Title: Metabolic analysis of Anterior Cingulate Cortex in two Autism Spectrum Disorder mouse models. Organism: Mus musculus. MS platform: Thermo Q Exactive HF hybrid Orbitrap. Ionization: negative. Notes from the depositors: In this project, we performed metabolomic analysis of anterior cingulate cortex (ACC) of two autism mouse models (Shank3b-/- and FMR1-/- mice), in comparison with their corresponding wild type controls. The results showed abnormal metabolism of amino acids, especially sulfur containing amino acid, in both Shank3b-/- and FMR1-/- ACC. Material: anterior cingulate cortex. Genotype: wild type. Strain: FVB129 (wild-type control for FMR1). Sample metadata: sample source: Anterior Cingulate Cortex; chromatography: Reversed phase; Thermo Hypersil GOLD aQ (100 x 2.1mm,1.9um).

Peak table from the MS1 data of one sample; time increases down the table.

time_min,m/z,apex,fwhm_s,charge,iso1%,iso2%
14.67,449.2192,4.2e5,13,-,-,-
14.67,359.1668,3.5e5,8,-,-,-
14.67,577.4336,3.5e5,4,-,-,-
14.67,439.1829,3.1e5,12,-,-,-
14.67,722.4224,2.9e5,5,-,-,-
14.67,215.0052,2.8e5,13,-,-,-
14.67,498.2211,2.8e5,15,-,-,-
14.67,452.2577,2.5e5,8,-,-,-
14.67,463.2352,2.3e5,8,-,-,-
14.67,391.1966,2.3e5,12,-,-,-
14.67,477.2177,1.9e5,14,-,-,-
14.67,492.2303,1.9e5,32,-,-,-
14.67,438.2396,1.8e5,14,-,-,-
14.67,395.3731,1.6e5,8,-,-,-
14.67,487.2228,1.6e5,25,-,-,-
14.68,392.2353,6.2e5,12,-,-,-
14.68,481.1571,6.1e5,4,-,-,-
14.68,683.4571,5.9e5,4,-,-,-
14.68,522.2212,5.4e5,12,-,-,-
14.68,523.2185,5.3e5,11,1,40,-
14.68,668.4445,5.3e5,4,-,-,-
14.68,480.1943,5.2e5,4,-,-,-
14.68,499.1523,5.1e5,52,-,-,-
14.68,302.2934,5.0e5,9,-,-,-
14.68,851.6458,4.9e5,4,-,-,-
14.68,665.3938,4.7e5,8,1,61,-
14.68,403.1598,4.2e5,4,-,-,-
14.68,502.2946,3.9e5,6,-,-,-
14.68,182.9791,3.9e5,22,-,-,-
14.68,453.1982,3.8e5,7,-,-,-
14.68,401.1776,3.2e5,6,-,-,-
14.68,156.3590,2.9e5,4,-,-,-
14.68,722.4756,2.8e5,4,-,-,-
14.68,499.2178,2.8e5,18,-,-,-
14.68,382.0779,2.7e5,9,-,-,-
14.68,709.4040,2.4e5,5,-,-,-
14.68,424.2227,2.2e5,8,-,-,-
14.68,411.2050,2.2e5,6,-,-,-
14.68,734.4273,2.2e5,9,-,-,-
14.68,441.2173,2.2e5,15,-,-,-
14.68,650.3696,2.0e5,10,-,-,-
14.68,567.2262,2.0e5,32,-,-,-
14.68,423.2748,1.9e5,4,-,-,-
14.68,235.9803,1.8e5,7,-,-,-
14.68,436.2418,1.7e5,9,-,-,-
14.68,179.0001,1.5e5,19,-,-,-
14.68,754.5775,1.5e5,12,-,-,-
14.70,478.2140,5.2e5,15,-,-,-
14.70,455.2108,4.9e5,7,1,48,-
14.70,425.2204,4.9e5,13,-,-,-
14.70,699.4193,4.8e5,8,-,-,-
14.70,448.2233,4.3e5,9,-,-,-
14.70,167.0193,4.1e5,20,-,-,-
14.70,434.2071,3.9e5,11,-,-,-
14.70,367.2322,3.8e5,11,-,-,-
14.70,439.2365,3.5e5,10,-,-,-
14.70,582.3425,2.9e5,6,-,-,-
14.70,121.3216,2.8e5,4,-,-,-
14.70,521.2248,2.6e5,26,-,-,-
14.70,739.3948,2.5e5,4,-,-,-
14.70,566.2291,2.5e5,29,-,-,-
14.70,117.9254,2.5e5,35,-,-,-
14.70,624.3531,2.2e5,4,-,-,-
14.70,740.4369,2.1e5,8,-,-,-
14.70,369.1936,2.1e5,11,-,-,-
14.70,628.3840,1.9e5,8,-,-,-
14.70,338.2701,1.8e5,6,-,-,-
14.71,727.3685,4.5e5,5,-,-,-
14.71,713.3531,4.1e5,6,-,-,-
14.71,437.2383,3.5e5,22,-,-,-
14.71,454.2140,3.1e5,10,-,-,-
14.71,450.2590,2.3e5,16,-,-,-
14.71,726.4210,2.2e5,15,-,-,-
14.71,456.1946,2.1e5,4,-,-,-
14.71,459.1377,2.1e5,16,-,-,-
14.71,606.4308,1.7e5,8,-,-,-
14.71,758.3359,1.4e5,6,-,-,-
14.73,638.3687,3.5e5,6,-,-,-
14.73,115.9440,3.4e5,18,-,-,-
14.73,292.2295,2.5e5,6,-,-,-
14.73,341.2510,2.5e5,4,-,-,-
14.73,455.1948,2.3e5,4,-,-,-
14.73,592.3633,1.8e5,5,-,-,-
14.73,697.4221,1.6e5,5,-,-,-
14.74,388.2543,5.2e5,7,-,-,-
14.74,652.3848,4.3e5,6,-,-,-
14.74,592.3273,3.3e5,9,-,-,-
14.74,518.2901,3.2e5,10,-,-,-
14.74,525.1845,3.0e5,4,-,-,-
14.74,720.4109,2.8e5,7,-,-,-
14.74,638.3339,1.8e5,6,-,-,-
14.74,228.2057,1.3e5,8,-,-,-
14.76,315.2546,3.3e5,5,-,-,-
14.76,680.2361,2.3e5,10,-,-,-
14.76,414.3597,1.5e5,4,-,-,-
14.76,353.3074,1.3e5,4,-,-,-
14.78,311.2597,2.0e5,21,-,-,-
14.78,564.3322,1.9e5,6,-,-,-
14.78,195.0271,1.4e5,14,-,-,-
14.78,173.9553,1.1e5,7,-,-,-
14.79,664.3850,4.2e5,14,-,-,-
14.79,540.3320,4.1e5,7,-,-,-
14.79,509.2896,3.7e5,5,-,-,-
14.79,347.2269,2.4e5,4,-,-,-
14.79,162.0440,2.2e5,11,-,-,-
14.79,374.2401,2.0e5,9,-,-,-
14.79,636.3525,1.8e5,7,-,-,-
14.79,133.0097,1.7e5,11,-,-,-
14.79,138.5874,1.6e5,5,-,-,-
14.79,626.2787,1.4e5,5,-,-,-
14.79,578.3114,1.3e5,6,-,-,-
14.79,288.0353,1.2e5,5,-,-,-
14.79,596.3582,1.1e5,4,-,-,-
14.79,165.0359,9.7e4,7,-,-,-
14.79,239.0601,8.6e4,5,-,-,-
14.81,594.3429,5.3e5,8,1,38,-
14.81,431.1551,4.4e5,12,1,30,-
14.81,313.2217,3.3e5,5,-,-,-
14.81,115.9235,2.7e5,8,-,-,-
14.81,197.0229,2.4e5,12,-,-,-
14.81,115.8991,2.4e5,16,-,-,-
14.81,234.0428,2.3e5,9,-,-,-
14.81,174.0246,2.3e5,10,-,-,-
14.81,420.2436,2.1e5,8,-,-,-
14.81,421.2400,2.1e5,7,-,-,-
14.81,603.4494,1.7e5,7,-,-,-
14.81,177.0166,1.7e5,11,-,-,-
14.81,148.0283,1.7e5,9,-,-,-
14.81,464.2508,1.5e5,6,-,-,-
14.81,550.3165,1.4e5,4,-,-,-
14.81,238.0378,1.2e5,7,-,-,-
14.81,766.4528,1.2e5,7,-,-,-
14.81,320.0613,1.2e5,7,-,-,-
14.81,852.5795,1.2e5,5,-,-,-
14.81,588.3319,1.1e5,5,-,-,-
14.81,670.4570,1.1e5,5,-,-,-
14.81,199.8517,9.6e4,7,-,-,-
14.81,319.0651,9.0e4,4,-,-,-
14.82,444.2439,6.1e5,11,-,-,-
14.82,387.1479,5.8e5,6,1,32,-
14.82,488.2511,5.0e5,6,-,-,-
14.82,264.0345,4.1e5,20,-,-,-
14.82,489.2479,3.7e5,8,1,31,-
14.82,487.2548,3.1e5,6,-,-,-
14.82,882.5882,3.0e5,8,-,-,-
14.82,276.0542,3.0e5,12,-,-,-
14.82,265.0306,2.9e5,8,-,-,-
14.82,562.3163,2.9e5,7,-,-,-
14.82,323.2601,2.8e5,6,-,-,-
14.82,443.2476,2.8e5,7,-,-,-
14.82,250.1450,2.7e5,8,-,-,-
14.82,430.1590,2.5e5,8,-,-,-
14.82,229.9429,2.4e5,42,-,-,-
14.82,243.9583,2.3e5,8,-,-,-
14.82,277.0508,2.2e5,8,-,-,-
14.82,231.0508,1.9e5,10,-,-,-
14.82,463.2523,1.8e5,8,-,-,-
14.82,376.2360,1.8e5,10,-,-,-
14.82,712.4420,1.4e5,8,-,-,-
14.82,465.2476,1.3e5,6,-,-,-
14.82,214.8600,1.3e5,7,-,-,-
14.82,395.0935,1.1e5,7,-,-,-
14.82,458.2601,9.9e4,4,-,-,-
14.84,353.2164,6.2e5,6,-,-,-
14.84,435.1343,6.1e5,8,1,35,-
14.84,445.2407,5.2e5,8,1,40,23
14.84,307.0426,4.1e5,13,-,-,-
14.84,645.3908,3.8e5,6,-,-,-
14.84,710.4267,3.4e5,6,-,-,-
14.84,832.5721,3.2e5,22,-,-,-
14.84,696.4114,3.1e5,5,1,45,-
14.84,678.3997,3.1e5,11,1,39,-
14.84,419.2443,3.1e5,15,-,-,-
14.84,572.3010,2.8e5,8,-,-,-
14.84,149.0246,2.4e5,9,-,-,-
14.84,511.4132,2.3e5,4,-,-,-
14.84,604.3639,2.1e5,11,-,-,-
14.84,275.0578,2.0e5,7,-,-,-
14.84,196.0265,1.9e5,13,-,-,-
14.84,223.0193,1.9e5,15,-,-,-
14.84,359.2809,1.8e5,4,-,-,-
14.84,194.0308,1.6e5,9,-,-,-
14.84,143.9255,1.6e5,8,-,-,-
14.84,201.8596,1.3e5,8,-,-,-
14.84,532.2589,1.3e5,4,-,-,-
14.84,847.6281,1.2e5,7,-,-,-
14.84,203.0354,1.1e5,5,-,-,-
14.84,308.0414,9.3e4,6,-,-,-
14.85,480.1425,1.3e5,7,-,-,-
14.85,951.4702,1.3e5,7,1,86,-
14.87,552.3319,4.5e5,9,-,-,-
14.87,536.3008,2.6e5,5,-,-,-
14.87,175.0208,2.2e5,10,-,-,-
14.87,157.0875,1.2e5,9,-,-,-
14.87,793.5807,9.3e4,5,-,-,-
14.88,352.2868,5.9e5,5,-,-,-
14.88,375.2363,2.4e5,12,-,-,-
14.88,418.2477,2.4e5,41,-,-,-
14.88,576.3320,2.4e5,14,-,-,-
14.88,962.4899,2.4e5,12,-,-,-
